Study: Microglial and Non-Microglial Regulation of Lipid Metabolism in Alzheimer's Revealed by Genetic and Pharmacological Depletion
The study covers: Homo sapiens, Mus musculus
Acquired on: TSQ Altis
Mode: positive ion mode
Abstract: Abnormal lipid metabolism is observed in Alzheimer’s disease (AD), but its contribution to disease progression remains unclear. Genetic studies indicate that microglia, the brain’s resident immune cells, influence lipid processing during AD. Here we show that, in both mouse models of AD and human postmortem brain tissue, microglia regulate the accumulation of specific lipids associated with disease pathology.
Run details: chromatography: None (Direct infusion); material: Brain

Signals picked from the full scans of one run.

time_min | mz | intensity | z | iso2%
6.67 | 678.5 | 2.4e5 | - | -
6.67 | 888.8 | 2.1e5 | - | -
6.69 | 674.7 | 2.9e5 | - | -
6.69 | 965.7 | 2.8e5 | - | -
6.69 | 726.9 | 2.7e5 | - | -
6.69 | 634.7 | 2.7e5 | - | -
6.69 | 622.3 | 2.6e5 | - | -
6.69 | 702.3 | 2.6e5 | - | -
6.69 | 721.1 | 2.5e5 | - | -
6.69 | 708.0 | 2.3e5 | - | -
6.69 | 843.1 | 2.3e5 | - | -
6.69 | 969.7 | 2.2e5 | - | -
6.69 | 676.0 | 2.1e5 | - | -
6.70 | 611.3 | 2.3e5 | - | -
6.70 | 876.8 | 2.2e5 | - | -
6.71 | 632.3 | 3.1e5 | - | -
6.71 | 726.0 | 3.1e5 | - | -
6.71 | 654.4 | 3.0e5 | - | -
6.71 | 917.3 | 2.8e5 | - | -
6.73 | 899.0 | 2.8e5 | - | -
6.73 | 926.5 | 2.8e5 | - | -
6.73 | 910.8 | 2.8e5 | - | -
6.73 | 666.8 | 2.5e5 | - | -
6.73 | 897.9 | 2.1e5 | - | -
6.73 | 964.9 | 1.9e5 | - | -
6.74 | 691.2 | 3.1e5 | - | -
6.74 | 731.0 | 3.0e5 | - | -
6.74 | 662.1 | 3.0e5 | - | -
6.74 | 685.1 | 2.6e5 | - | -
6.74 | 999.0 | 2.3e5 | - | -
6.74 | 664.9 | 1.8e5 | - | -
6.75 | 876.1 | 2.5e5 | - | -
6.77 | 668.0 | 2.9e5 | - | -
6.77 | 903.0 | 2.5e5 | - | -
6.77 | 628.9 | 2.4e5 | - | -
6.77 | 863.1 | 2.2e5 | - | -
6.78 | 609.6 | 3.2e5 | - | -
6.78 | 677.1 | 2.7e5 | - | -
6.78 | 864.0 | 2.6e5 | - | -
6.78 | 612.9 | 2.5e5 | - | -
